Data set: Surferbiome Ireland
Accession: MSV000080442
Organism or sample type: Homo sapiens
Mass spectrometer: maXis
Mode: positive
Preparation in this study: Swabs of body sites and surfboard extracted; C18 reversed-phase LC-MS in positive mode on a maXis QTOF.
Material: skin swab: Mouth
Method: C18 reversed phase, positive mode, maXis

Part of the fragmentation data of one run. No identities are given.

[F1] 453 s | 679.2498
LARGE, over 20%:
366.140	365.137	337.106
SMALL, up to 20%:
677.552	677.463	677.414	644.442	494.324	448.284	377.236	368.008	367.141	338.144	338.107	317.708	316.314	306.214	291.225	288.278	278.156	247.209	209.187	198.113	189.163	161.098	151.113	99.079	93.113

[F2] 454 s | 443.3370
LARGE, over 20%:
443.334
SMALL, up to 20%:
441.375	441.322	426.337	425.339	424.353	407.328	407.273	405.361	389.170	333.268	278.186	273.156	258.195	205.193	201.161	191.142	179.067	177.023	173.093	161.083	135.115	119.017	100.990	99.077	95.084	83.086	80.088

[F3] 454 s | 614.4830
LARGE, over 20%:
614.480	612.907	612.492	612.410	611.439	606.876	598.463	597.451	595.325	542.240	413.374	396.365	395.366	291.231	269.138	247.210	237.052	201.161	194.119	180.988	165.115	135.085	133.086	131.086	127.145	117.095	111.080	99.123

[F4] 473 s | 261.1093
LARGE, over 20%:
261.110
SMALL, up to 20%:
245.184	245.144	243.153	227.176	207.133	200.966	195.764	184.887	182.862	151.113	137.142	137.072	135.113	113.962	112.845	82.057

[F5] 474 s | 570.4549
LARGE, over 20%:
570.458	568.398	567.374	555.430	553.430	465.778	373.223	371.223	353.215	341.299	327.206	321.190	308.723	301.167	292.247	215.169	191.183	179.145	151.147	150.059	149.092	148.110	143.143	133.108	133.086	95.087	89.058
SMALL, up to 20%:
153.091

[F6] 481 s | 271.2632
LARGE, over 20%:
271.260	255.170	235.133	231.142	230.143	223.114	214.959	205.179	197.113	195.145	189.119	174.144	161.129	159.137	151.111	149.063	145.126	138.049	133.085	125.098	109.100	108.088	103.074	101.060	89.059	83.048
SMALL, up to 20%:
255.198	230.227

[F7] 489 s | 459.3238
LARGE, over 20%:
459.321
SMALL, up to 20%:
457.343	443.341	441.343	433.385	424.345	416.199	412.315	392.345	366.400	365.324	356.101	351.193	318.204	251.143	239.181	207.065	203.173	197.133	189.163	172.086	151.108	147.043	139.128	135.118	119.084	95.084	93.957

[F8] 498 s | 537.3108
LARGE, over 20%:
537.310
SMALL, up to 20%:
535.435	535.402	535.356	535.213	515.513	505.480	446.232	443.013	441.208	415.384	405.208	395.224	337.107	282.280	281.131	265.176	261.107	238.145	225.104	175.156	140.072	133.088	125.113	123.080	117.090	113.107	90.975

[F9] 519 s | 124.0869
LARGE, over 20%:
124.087
SMALL, up to 20%:
107.059

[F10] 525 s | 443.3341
LARGE, over 20%:
443.335
SMALL, up to 20%:
441.365	441.337	441.304	425.262	424.351	407.357	406.210	389.181	385.180	343.189	335.842	313.284	270.191	265.250	259.035	242.920	236.751	234.080	201.087	199.007	185.149	179.076	175.147	174.215	165.115	157.099	151.150

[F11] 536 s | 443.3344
LARGE, over 20%:
443.333
SMALL, up to 20%:
441.303	410.351	399.933	399.059	389.173	385.184	371.172	344.166	315.097	293.130	289.180	288.106	259.058	233.080	179.074	165.163	159.013	156.142	145.102	143.133	141.105	132.101	123.036	109.101	93.069	91.057	86.092

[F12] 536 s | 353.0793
LARGE, over 20%:
353.079	351.211	299.692
SMALL, up to 20%:
351.148	340.840	335.299	335.245	334.303	292.125	280.798	279.746	272.286	264.199	257.148	231.136	230.137	217.074	216.928	216.103	213.048	207.102	186.982	183.134	177.110	175.961	175.116	151.101	137.110

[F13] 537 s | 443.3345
LARGE, over 20%:
443.334
SMALL, up to 20%:
441.304	440.381	429.285	396.941	382.364	379.172	360.360	357.295	343.174	339.289	337.103	316.165	315.096	277.000	239.229	236.097	233.082	227.191	195.039	179.071	169.131	158.125	149.055	140.110	135.124	117.846	101.069

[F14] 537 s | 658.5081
LARGE, over 20%:
658.504	656.441	646.936	641.485	628.947	518.948	488.815	459.382	439.372	401.229	337.106	310.280	309.279	234.078	133.087	129.068	123.082	113.935	111.120	96.088	87.043
SMALL, up to 20%:
647.416	346.200	183.206	177.110	163.099	151.074	149.138

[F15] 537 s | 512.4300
LARGE, over 20%:
211.133	193.123
SMALL, up to 20%:
510.284	493.392	492.376	465.378	370.245	365.162	324.225	284.185	265.146	237.225	213.154	212.137	196.134	195.138	194.126	192.949	183.139	176.117	175.112	172.065	166.130	151.114	133.088	127.073	101.059	99.043

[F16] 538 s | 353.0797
LARGE, over 20%:
353.080	351.214	351.163	349.195	333.213	311.172	307.244	284.148	283.114	273.185	266.163	245.224	221.829	204.024	177.110	158.963	153.185	152.126	152.099	151.088	144.141	123.040	115.111	76.009
SMALL, up to 20%:
338.118	333.249	216.272	187.994

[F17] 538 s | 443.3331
LARGE, over 20%:
443.336
SMALL, up to 20%:
441.310	419.029	410.266	376.097	371.163	353.943	345.084	319.222	316.104	309.226	299.268	296.175	293.039	283.857	283.164	261.022	253.138	242.917	216.924	215.186	207.053	179.066	173.133	169.879	149.135	117.056	86.097

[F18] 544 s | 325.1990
LARGE, over 20%:
325.201	323.152	307.208	267.135	121.099
SMALL, up to 20%:
323.256	312.753	309.222	305.164	289.184	283.998	280.208	279.221	251.061	249.122	212.138	207.798	200.944	193.177	175.153	169.082	141.987	141.046	139.999	137.056	126.084	101.068

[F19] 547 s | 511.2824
LARGE, over 20%:
511.281	142.939
SMALL, up to 20%:
509.343	508.339	506.373	492.394	475.801	417.773	366.297	365.139	340.311	315.292	301.263	283.179	254.251	251.118	245.218	217.050	211.133	181.165	162.996	160.972	144.933	139.114	127.950	113.132	109.065	97.102

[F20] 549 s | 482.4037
LARGE, over 20%:
482.399	466.382	465.379	357.293	341.300	338.101	337.108	283.177	282.278	282.154	133.091	111.118
SMALL, up to 20%:
467.398	452.814	339.285	312.320	283.214	234.895	184.130	183.042	179.115	167.077	160.136	134.091	133.117	111.065	101.057	99.120

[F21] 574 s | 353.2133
LARGE, over 20%:
353.218	351.347	340.369	151.166
SMALL, up to 20%:
351.244	337.357	337.302	323.179	313.291	307.235	293.283	285.187	283.283	242.233	235.147	233.021	227.038	219.007	218.008	216.996	203.812	172.115	171.076	154.091	152.153	151.146	80.979

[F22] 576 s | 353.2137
LARGE, over 20%:
353.212	351.346	233.170	227.041	91.023
SMALL, up to 20%:
340.329	337.353	335.406	334.336	309.293	307.366	295.061	284.922	280.196	278.249	260.269	250.160	238.998	229.029	227.062	217.756	216.999	214.060	210.145	195.197	185.055	177.173	159.030

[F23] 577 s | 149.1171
LARGE, over 20%:
149.116
SMALL, up to 20%:
117.088	117.023	106.077	105.070	104.129	94.994	82.977	80.981

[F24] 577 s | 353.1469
LARGE, over 20%:
353.147	351.283	351.179	337.252	321.348	294.200	288.064	245.300	231.192	227.013	216.965	216.112	186.160	173.203	152.139	151.120	135.114	133.113	117.115	109.099
SMALL, up to 20%:
351.253	351.145	334.360	298.103	251.207	246.166	230.178	165.131

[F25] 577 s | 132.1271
LARGE, over 20%:
132.127	86.111
SMALL, up to 20%:
86.978	86.092	85.046

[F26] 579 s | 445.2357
LARGE, over 20%:
445.238	443.335	315.096	179.061
SMALL, up to 20%:
443.276	443.225	427.291	399.235	389.154	387.115	385.170	383.280	366.356	365.211	333.102	310.978	306.942	300.075	277.047	261.110	242.934	233.081	193.859	183.948	179.100	141.162	132.101	101.078

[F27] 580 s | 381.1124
LARGE, over 20%:
379.212	379.150	365.314	365.204	364.315	364.239	363.312	338.343	337.225	337.170	323.207	323.146	322.150	312.905	299.173	274.150	274.054	272.812	265.028	246.288	244.840	227.141	216.931	195.118	178.027	121.113	89.059	87.047

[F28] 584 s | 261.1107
LARGE, over 20%:
261.111
SMALL, up to 20%:
259.225	244.948	244.096	232.792	227.165	225.941	207.139	203.054	202.090	192.097	177.013	175.090	174.793	169.087	167.867	125.127	125.031	124.975	123.078	120.080	116.882	107.086	77.941

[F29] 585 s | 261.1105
LARGE, over 20%:
261.113
SMALL, up to 20%:
259.026	258.940	254.916	248.862	225.146	217.101	215.166	209.157	208.145	203.111	190.909	184.104	179.785	176.125	173.002	162.109	158.964	125.035	120.025	99.041	80.953

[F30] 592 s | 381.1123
LARGE, over 20%:
379.355	379.142	379.037	365.344	365.286	363.310	361.270	339.162	338.112	333.163	322.199	319.198	313.077	313.017	310.931	261.123	243.944	232.071	231.036	229.098	217.875	203.128	180.168	175.035	169.041	167.041	158.963	104.008

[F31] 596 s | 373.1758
LARGE, over 20%:
373.177	371.286	371.198	371.146	357.163	357.066	337.048	329.190	327.048	325.231	314.181	313.180	304.967	293.162	232.113	231.142	230.145	227.131	213.118	190.925	190.140	189.113	172.028	105.030
SMALL, up to 20%:
371.382	371.173	236.189

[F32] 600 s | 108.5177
LARGE, over 20%:
107.014	100.011	99.013	98.015	96.007	90.946	89.007	87.005	86.007
SMALL, up to 20%:
105.886	104.016	89.962	87.048

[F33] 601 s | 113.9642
LARGE, over 20%:
113.962	99.008
SMALL, up to 20%:
112.017	109.103	108.960
